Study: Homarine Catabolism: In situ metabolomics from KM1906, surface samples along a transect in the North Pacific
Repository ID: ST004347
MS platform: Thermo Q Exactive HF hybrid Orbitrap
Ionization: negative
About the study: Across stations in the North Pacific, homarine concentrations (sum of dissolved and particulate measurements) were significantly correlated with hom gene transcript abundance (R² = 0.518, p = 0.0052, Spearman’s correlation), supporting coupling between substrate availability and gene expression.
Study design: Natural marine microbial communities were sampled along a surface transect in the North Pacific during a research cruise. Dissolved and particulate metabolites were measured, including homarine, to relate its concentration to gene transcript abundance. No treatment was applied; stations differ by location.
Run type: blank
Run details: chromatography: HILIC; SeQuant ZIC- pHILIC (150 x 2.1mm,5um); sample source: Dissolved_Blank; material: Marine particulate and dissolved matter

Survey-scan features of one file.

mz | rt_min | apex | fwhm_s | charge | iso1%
61.017 | 14.04 | 3.9e5 | 7 | - | -
88.987 | 14.09 | 6.8e5 | 6 | - | -
83.024 | 14.13 | 6.7e5 | 15 | - | -
61.017 | 14.15 | 7.7e5 | 5 | - | -
95.979 | 14.15 | 5.8e5 | 9 | - | -
61.987 | 14.18 | 1.7e6 | 13 | - | -
106.040 | 14.24 | 2.7e6 | 14 | - | -
88.987 | 14.24 | 2.1e6 | 11 | - | -
107.035 | 14.24 | 6.5e5 | 11 | - | -
132.056 | 14.24 | 5.3e5 | 18 | - | -
145.051 | 14.24 | 4.2e5 | 8 | - | -
138.970 | 14.31 | 2.3e6 | 12 | - | -
118.941 | 14.31 | 1.0e6 | 15 | - | -
238.891 | 14.31 | 3.8e5 | 22 | - | -
61.001 | 14.32 | 3.9e5 | 61 | - | -
106.040 | 14.35 | 2.9e6 | 3 | 1 | 6
61.996 | 14.35 | 8.6e5 | 480 | - | -
109.040 | 14.35 | 7.7e5 | 7 | - | -
145.051 | 14.35 | 5.2e5 | 5 | - | -
61.017 | 14.37 | 1.0e6 | 9 | - | -
211.912 | 14.37 | 3.7e5 | 5 | - | -
98.963 | 14.40 | 4.4e5 | 14 | - | -
314.877 | 14.40 | 3.6e5 | 12 | - | -
61.987 | 14.42 | 1.4e6 | 4 | - | -
96.959 | 14.43 | 4.7e7 | 16 | - | -
194.927 | 14.43 | 1.1e7 | 12 | - | -
98.955 | 14.43 | 2.2e6 | 15 | - | -
97.958 | 14.43 | 3.7e5 | 11 | - | -
216.909 | 14.45 | 2.4e6 | 17 | - | -
174.937 | 14.45 | 1.8e6 | 14 | - | -
196.923 | 14.46 | 9.3e5 | 12 | - | -
336.859 | 14.46 | 5.7e5 | 15 | - | -
106.040 | 14.48 | 1.9e6 | 11 | - | -
230.997 | 14.48 | 3.3e5 | 16 | - | -
76.969 | 14.51 | 8.9e5 | 8 | - | -
118.941 | 14.53 | 1.0e6 | 12 | - | -
270.926 | 14.54 | 1.2e6 | 9 | - | -
252.915 | 14.54 | 6.3e5 | 20 | - | -
348.903 | 14.56 | 4.4e5 | 9 | 1 | 22
158.934 | 14.57 | 3.1e5 | 30 | - | -
76.969 | 14.65 | 8.7e5 | 120 | - | -
95.979 | 14.65 | 5.6e5 | 75 | - | -
61.987 | 14.67 | 1.6e6 | 16 | - | -
107.035 | 14.68 | 6.8e5 | 5 | - | -
61.017 | 14.68 | 4.0e5 | 8 | - | -
172.957 | 14.70 | 2.9e6 | 38 | - | -
162.959 | 14.70 | 4.6e5 | 52 | - | -
232.925 | 14.71 | 5.1e5 | 32 | - | -
61.987 | 14.75 | 1.8e6 | 8 | - | -
154.947 | 14.75 | 8.7e5 | 38 | - | -
96.976 | 14.75 | 3.4e5 | 50 | - | -
173.957 | 14.76 | 3.3e5 | 33 | 1 | 22
96.959 | 15.00 | 6.6e5 | 29 | - | -
61.987 | 15.03 | 1.5e6 | 14 | - | -
61.017 | 15.04 | 3.8e5 | 7 | - | -
195.906 | 15.09 | 3.0e5 | 27 | - | -
272.884 | 15.19 | 4.5e5 | 55 | - | -
194.906 | 15.26 | 1.7e6 | 110 | - | -
61.987 | 15.29 | 1.5e6 | 16 | - | -
91.021 | 15.29 | 4.1e5 | 328 | - | -
61.017 | 15.37 | 6.3e5 | 16 | - | -
106.040 | 15.39 | 3.1e6 | 12 | 1 | 6
109.040 | 15.39 | 1.0e6 | 12 | - | -
83.024 | 15.39 | 8.9e5 | 6 | - | -
132.056 | 15.39 | 5.5e5 | 14 | - | -
91.029 | 15.39 | 5.2e5 | 13 | - | -
145.051 | 15.39 | 4.3e5 | 10 | - | -
68.013 | 15.39 | 3.9e5 | 6 | - | -
92.024 | 15.39 | 3.4e5 | 6 | - | -
136.051 | 15.39 | 3.0e5 | 6 | - | -
107.035 | 15.40 | 9.1e5 | 9 | - | -
214.080 | 15.40 | 4.5e5 | 116 | - | -
65.013 | 15.40 | 4.0e5 | 6 | - | -
80.964 | 15.45 | 8.2e5 | 35 | - | -
96.959 | 15.50 | 4.7e5 | 69 | - | -
258.921 | 15.55 | 4.5e5 | 152 | - | -
61.987 | 15.59 | 1.3e6 | 11 | - | -
87.044 | 15.64 | 4.0e5 | 8 | - | -
61.987 | 15.70 | 1.3e6 | 5 | - | -
61.017 | 15.89 | 4.3e5 | 5 | - | -
61.017 | 15.92 | 5.4e5 | 8 | - | -
336.899 | 15.97 | 3.0e5 | 192 | - | -
145.051 | 16.03 | 3.3e5 | 7 | - | -
61.987 | 16.08 | 1.3e6 | 25 | - | -
61.016 | 16.30 | 5.6e5 | 10 | 1 | 11
61.017 | 16.32 | 6.2e5 | 8 | 1 | 10
211.912 | 16.32 | 3.4e5 | 8 | - | -
73.028 | 16.46 | 4.6e5 | 203 | - | -
116.928 | 16.50 | 1.8e6 | 100 | - | -
61.987 | 16.52 | 1.3e6 | 14 | - | -
61.987 | 16.61 | 1.4e6 | 22 | - | -
116.928 | 16.68 | 1.2e6 | 20 | - | -
61.996 | 16.69 | 7.7e5 | 54 | - | -
76.969 | 16.69 | 6.2e5 | 18 | - | -
90.970 | 16.71 | 4.4e5 | 29 | - | -
61.996 | 16.87 | 7.1e5 | 47 | - | -
61.017 | 16.87 | 4.0e5 | 9 | - | -
120.056 | 16.90 | 3.7e5 | 11 | - | -
134.035 | 16.90 | 3.4e5 | 11 | - | -
109.040 | 16.94 | 9.4e5 | 8 | - | -
116.928 | 16.99 | 7.7e5 | 6 | - | -
76.969 | 17.01 | 6.9e5 | 59 | - | -
61.987 | 17.02 | 1.2e6 | 14 | - | -
61.017 | 17.07 | 4.1e5 | 14 | - | -
109.040 | 17.15 | 1.0e6 | 12 | - | -
116.927 | 17.15 | 7.1e5 | 7 | - | -
82.029 | 17.15 | 3.2e5 | 8 | - | -
136.051 | 17.20 | 3.2e5 | 23 | - | -
107.035 | 17.21 | 1.1e6 | 11 | - | -
109.040 | 17.26 | 1.5e6 | 6 | - | -
83.024 | 17.26 | 9.9e5 | 15 | - | -
68.013 | 17.26 | 5.6e5 | 10 | - | -
145.051 | 17.26 | 5.3e5 | 7 | - | -
136.051 | 17.26 | 4.8e5 | 4 | - | -
92.024 | 17.26 | 4.6e5 | 11 | - | -
65.013 | 17.26 | 4.5e5 | 10 | - | -
122.035 | 17.26 | 4.0e5 | 11 | - | -
131.035 | 17.26 | 3.5e5 | 14 | - | -
61.987 | 17.38 | 1.2e6 | 5 | - | -
107.035 | 17.38 | 1.1e6 | 8 | - | -
90.970 | 17.43 | 4.2e5 | 42 | - | -
61.017 | 17.43 | 4.2e5 | 7 | - | -
61.987 | 17.45 | 1.2e6 | 11 | - | -
107.035 | 17.49 | 8.9e5 | 6 | 1 | 4
61.987 | 17.53 | 1.2e6 | 9 | - | -
154.947 | 17.54 | 4.8e5 | 73 | - | -
162.959 | 17.54 | 4.0e5 | 77 | - | -
116.927 | 17.57 | 6.4e5 | 12 | - | -
61.987 | 17.68 | 1.2e6 | 12 | - | -
61.017 | 17.68 | 4.7e5 | 4 | - | -
61.001 | 17.75 | 3.8e5 | 63 | - | -
61.987 | 17.79 | 1.2e6 | 11 | - | -
260.874 | 17.81 | 2.5e6 | 17 | - | -
96.959 | 17.81 | 1.0e6 | 15 | - | -
522.755 | 17.81 | 4.0e5 | 10 | - | -
271.865 | 17.81 | 3.1e5 | 15 | - | -
238.892 | 17.82 | 2.8e7 | 11 | - | -
118.941 | 17.82 | 2.3e6 | 11 | 1 | 4
316.869 | 17.82 | 6.5e5 | 8 | - | -
478.791 | 17.82 | 5.7e5 | 9 | - | -
240.896 | 17.82 | 5.1e5 | 11 | - | -
78.958 | 17.82 | 4.6e5 | 14 | - | -
61.001 | 17.82 | 3.9e5 | 5 | - | -
158.925 | 17.84 | 1.8e6 | 11 | - | -
282.856 | 17.84 | 8.7e5 | 17 | - | -
394.847 | 17.84 | 3.6e5 | 10 | - | -
500.773 | 17.85 | 4.7e5 | 11 | - | -
214.080 | 17.87 | 4.3e5 | 142 | - | -
135.944 | 17.92 | 4.0e5 | 25 | - | -
61.987 | 17.96 | 1.2e6 | 7 | - | -
107.035 | 17.99 | 9.2e5 | 8 | 1 | 5
83.024 | 18.01 | 1.2e6 | 8 | - | -
109.040 | 18.01 | 1.1e6 | 20 | - | -
61.987 | 18.03 | 1.2e6 | 7 | - | -
61.987 | 18.17 | 1.2e6 | 6 | - | -
116.927 | 18.18 | 6.0e5 | 46 | - | -
61.017 | 18.20 | 5.3e5 | 4 | - | -
109.040 | 18.23 | 1.4e6 | 5 | 1 | 7
83.024 | 18.23 | 1.3e6 | 11 | - | -
68.013 | 18.23 | 6.0e5 | 11 | - | -
82.029 | 18.23 | 4.7e5 | 7 | - | -
148.051 | 18.23 | 4.1e5 | 12 | - | -
120.056 | 18.23 | 3.6e5 | 20 | - | -
106.040 | 18.25 | 3.9e6 | 18 | 1 | 5
61.987 | 18.25 | 1.4e6 | 17 | - | -
107.035 | 18.25 | 1.1e6 | 12 | 1 | 7
132.056 | 18.25 | 7.8e5 | 17 | - | -
91.029 | 18.25 | 7.6e5 | 17 | - | -
145.051 | 18.25 | 5.5e5 | 8 | - | -
65.013 | 18.25 | 5.3e5 | 7 | - | -
136.051 | 18.25 | 5.1e5 | 10 | - | -
92.024 | 18.25 | 4.8e5 | 11 | - | -
90.970 | 18.25 | 4.6e5 | 47 | - | -
122.035 | 18.25 | 4.1e5 | 11 | - | -
66.009 | 18.25 | 3.5e5 | 7 | - | -
163.062 | 18.25 | 3.4e5 | 31 | - | -
134.035 | 18.25 | 3.3e5 | 13 | - | -
131.035 | 18.25 | 3.3e5 | 17 | - | -
95.024 | 18.25 | 3.1e5 | 7 | - | -
130.040 | 18.25 | 3.1e5 | 8 | - | -
95.979 | 18.28 | 4.7e5 | 179 | - | -
61.001 | 18.29 | 3.1e5 | 10 | - | -
318.858 | 18.34 | 6.5e5 | 11 | - | -
61.017 | 18.34 | 5.8e5 | 8 | - | -
91.021 | 18.42 | 3.5e5 | 109 | - | -
76.969 | 18.45 | 6.9e5 | 83 | - | -
109.040 | 18.53 | 1.4e6 | 9 | - | -
107.035 | 18.53 | 1.2e6 | 4 | - | -
145.051 | 18.53 | 5.4e5 | 4 | - | -
134.035 | 18.53 | 3.5e5 | 8 | - | -
61.987 | 18.54 | 1.4e6 | 12 | - | -
83.024 | 18.54 | 1.3e6 | 5 | - | -
92.024 | 18.54 | 4.8e5 | 8 | - | -
90.970 | 18.64 | 4.9e5 | 19 | - | -
61.001 | 18.67 | 3.6e5 | 63 | - | -
107.036 | 18.72 | 6.5e5 | 9 | - | -
90.970 | 18.75 | 4.8e5 | 18 | - | -
61.987 | 18.81 | 1.3e6 | 8 | - | -
122.035 | 18.83 | 3.1e5 | 6 | - | -
109.040 | 18.84 | 1.2e6 | 9 | - | -
109.040 | 18.92 | 1.8e6 | 6 | - | -
107.035 | 18.92 | 1.6e6 | 7 | - | -
83.024 | 18.92 | 1.6e6 | 13 | - | -
145.051 | 18.92 | 7.5e5 | 7 | - | -
65.013 | 18.92 | 7.0e5 | 8 | - | -
68.013 | 18.92 | 6.4e5 | 15 | - | -
92.024 | 18.92 | 6.2e5 | 3 | - | -
148.051 | 18.92 | 6.0e5 | 7 | - | -
136.051 | 18.92 | 5.8e5 | 7 | - | -
122.035 | 18.92 | 5.5e5 | 7 | - | -
120.056 | 18.92 | 5.5e5 | 4 | - | -
81.045 | 18.92 | 3.9e5 | 14 | - | -
131.035 | 18.92 | 3.8e5 | 14 | - | -
82.029 | 18.92 | 3.5e5 | 16 | - | -
175.062 | 18.92 | 3.3e5 | 4 | - | -
118.040 | 18.92 | 3.2e5 | 11 | - | -
107.024 | 18.92 | 3.2e5 | 14 | - | -
110.035 | 18.92 | 3.1e5 | 14 | - | -
61.017 | 18.94 | 5.8e5 | 9 | - | -
61.987 | 18.97 | 1.3e6 | 12 | - | -
61.017 | 19.01 | 3.4e5 | 8 | - | -
61.001 | 19.01 | 3.3e5 | 12 | - | -
116.928 | 19.16 | 5.3e5 | 71 | - | -
90.970 | 19.23 | 5.0e5 | 34 | - | -
214.080 | 19.25 | 4.9e5 | 169 | - | -
141.000 | 19.27 | 3.1e5 | 136 | - | -
210.059 | 19.27 | 3.0e5 | 24 | - | -
61.017 | 19.33 | 6.5e5 | 12 | - | -
61.001 | 19.33 | 3.1e5 | 7 | - | -
95.979 | 19.38 | 4.9e5 | 85 | - | -
109.040 | 19.41 | 1.4e6 | 12 | - | -
132.056 | 19.41 | 8.6e5 | 17 | - | -
61.987 | 19.42 | 1.4e6 | 28 | - | -
83.024 | 19.48 | 1.2e6 | 5 | - | -
61.018 | 19.50 | 4.0e5 | 6 | - | -
131.035 | 19.50 | 3.5e5 | 18 | - | -
122.035 | 19.50 | 3.4e5 | 16 | - | -
109.040 | 19.59 | 1.6e6 | 10 | - | -
61.987 | 19.66 | 1.4e6 | 23 | - | -
90.970 | 19.75 | 5.0e5 | 16 | - | -
83.024 | 19.78 | 1.5e6 | 6 | - | -
122.035 | 19.78 | 5.2e5 | 3 | - | -
148.051 | 19.81 | 4.9e5 | 6 | - | -
65.013 | 19.83 | 5.8e5 | 11 | - | -
66.009 | 19.83 | 4.0e5 | 8 | - | -
81.045 | 19.83 | 3.7e5 | 13 | - | -
90.970 | 19.88 | 4.8e5 | 12 | - | -
106.040 | 19.89 | 5.6e6 | 15 | 1 | 7
109.040 | 19.89 | 2.0e6 | 12 | - | -
83.024 | 19.89 | 1.5e6 | 6 | - | -
91.029 | 19.89 | 9.7e5 | 12 | - | -
136.051 | 19.89 | 6.9e5 | 6 | - | -
68.013 | 19.89 | 6.9e5 | 11 | - | -
145.051 | 19.89 | 6.9e5 | 6 | - | -
148.051 | 19.89 | 6.4e5 | 5 | - | -
122.035 | 19.89 | 6.2e5 | 5 | - | -
92.024 | 19.89 | 5.2e5 | 21 | - | -
163.062 | 19.89 | 5.2e5 | 11 | - | -
82.029 | 19.89 | 4.6e5 | 10 | - | -
120.056 | 19.89 | 4.6e5 | 8 | - | -
121.051 | 19.89 | 3.9e5 | 8 | - | -
150.066 | 19.89 | 3.8e5 | 5 | - | -
131.035 | 19.89 | 3.8e5 | 5 | - | -
107.024 | 19.89 | 3.7e5 | 13 | - | -
175.062 | 19.89 | 3.7e5 | 5 | - | -
110.035 | 19.89 | 3.5e5 | 10 | - | -
95.024 | 19.89 | 3.5e5 | 6 | - | -
118.040 | 19.89 | 3.1e5 | 14 | - | -
107.035 | 19.91 | 1.6e6 | 12 | 1 | 4
132.056 | 19.91 | 1.1e6 | 11 | - | -
134.035 | 19.91 | 4.8e5 | 11 | - | -
105.045 | 19.91 | 4.5e5 | 8 | - | -
130.040 | 19.91 | 4.2e5 | 9 | - | -
171.067 | 19.91 | 3.9e5 | 8 | - | -
123.055 | 19.91 | 3.3e5 | 7 | - | -
133.051 | 19.91 | 3.2e5 | 15 | - | -
61.987 | 19.94 | 1.2e6 | 10 | - | -
61.017 | 19.94 | 5.0e5 | 8 | - | -
107.036 | 19.97 | 6.6e5 | 6 | - | -
83.024 | 20.06 | 1.2e6 | 5 | - | -
95.979 | 20.08 | 4.6e5 | 68 | - | -
90.970 | 20.10 | 4.9e5 | 5 | - | -
61.987 | 20.13 | 1.3e6 | 5 | - | -
61.987 | 20.24 | 1.5e6 | 7 | - | -
109.040 | 20.24 | 1.2e6 | 7 | - | -
132.056 | 20.24 | 7.1e5 | 8 | - | -
82.029 | 20.25 | 4.1e5 | 6 | - | -
91.021 | 20.25 | 3.4e5 | 79 | - | -
90.970 | 20.31 | 5.1e5 | 18 | - | -
132.056 | 20.36 | 8.5e5 | 5 | - | -
91.029 | 20.38 | 8.1e5 | 13 | - | -
109.040 | 20.39 | 1.5e6 | 23 | - | -
83.024 | 20.39 | 1.3e6 | 14 | - | -
68.013 | 20.39 | 7.0e5 | 14 | - | -
65.013 | 20.39 | 6.4e5 | 6 | - | -
136.051 | 20.39 | 6.0e5 | 13 | - | -
92.024 | 20.39 | 4.7e5 | 17 | - | -
122.035 | 20.39 | 4.5e5 | 9 | - | -
66.009 | 20.39 | 3.2e5 | 4 | - | -
107.024 | 20.39 | 3.2e5 | 14 | - | -
95.024 | 20.39 | 3.1e5 | 18 | - | -
110.035 | 20.39 | 3.1e5 | 14 | - | -
61.017 | 20.50 | 7.6e5 | 12 | 1 | 8
116.928 | 20.52 | 4.9e5 | 47 | - | -
61.018 | 20.55 | 3.6e5 | 12 | - | -
122.035 | 20.59 | 3.9e5 | 11 | - | -
107.035 | 20.61 | 1.3e6 | 21 | - | -
132.056 | 20.61 | 8.6e5 | 8 | - | -
90.970 | 20.73 | 5.5e5 | 23 | - | -
61.017 | 20.81 | 3.2e5 | 9 | - | -
61.017 | 20.84 | 3.5e5 | 7 | - | -
122.035 | 20.86 | 4.6e5 | 19 | - | -
61.987 | 20.98 | 1.4e6 | 13 | - | -
96.976 | 21.00 | 3.4e5 | 161 | - | -
91.021 | 21.03 | 3.8e5 | 88 | - | -
61.987 | 21.11 | 1.4e6 | 6 | - | -
122.035 | 21.12 | 4.7e5 | 10 | - | -
131.035 | 21.12 | 3.8e5 | 16 | - | -
61.017 | 21.15 | 7.1e5 | 7 | - | -
96.976 | 21.20 | 3.1e5 | 9 | - | -
109.040 | 21.22 | 1.7e6 | 24 | - | -
83.024 | 21.23 | 1.4e6 | 7 | - | -
61.987 | 21.23 | 1.3e6 | 5 | - | -
107.035 | 21.23 | 1.2e6 | 22 | 1 | 7
91.029 | 21.23 | 9.2e5 | 31 | - | -
68.013 | 21.23 | 7.5e5 | 7 | - | -
145.051 | 21.23 | 5.8e5 | 16 | - | -
65.013 | 21.23 | 5.7e5 | 6 | - | -
122.035 | 21.23 | 5.0e5 | 4 | - | -
110.035 | 21.23 | 3.4e5 | 8 | - | -
107.024 | 21.23 | 3.4e5 | 8 | - | -
95.024 | 21.23 | 3.4e5 | 15 | - | -
66.009 | 21.23 | 3.1e5 | 4 | - | -
130.040 | 21.23 | 3.1e5 | 20 | - | -
132.056 | 21.25 | 9.9e5 | 18 | - | -
61.987 | 21.31 | 1.3e6 | 5 | - | -
109.040 | 21.40 | 1.9e6 | 12 | 1 | 6
92.024 | 21.40 | 7.2e5 | 9 | - | -
122.035 | 21.40 | 5.7e5 | 10 | - | -
134.035 | 21.40 | 4.8e5 | 9 | - | -
61.987 | 21.45 | 1.2e6 | 5 | - | -
61.017 | 21.47 | 3.9e5 | 10 | - | -
66.009 | 21.47 | 3.7e5 | 4 | - | -
95.979 | 21.53 | 4.9e5 | 40 | - | -
83.024 | 21.58 | 1.8e6 | 4 | - | -
61.017 | 21.58 | 8.7e5 | 6 | - | -
122.035 | 21.58 | 4.9e5 | 4 | - | -
108.019 | 21.58 | 3.3e5 | 5 | - | -
61.987 | 21.65 | 1.3e6 | 16 | - | -
122.035 | 21.68 | 5.4e5 | 15 | - | -
105.045 | 21.68 | 3.9e5 | 23 | - | -
66.009 | 21.68 | 3.9e5 | 4 | - | -
107.036 | 21.73 | 1.1e6 | 5 | - | -
61.001 | 21.73 | 3.8e5 | 85 | - | -
61.987 | 21.79 | 1.4e6 | 11 | - | -
95.979 | 21.84 | 4.5e5 | 8 | - | -
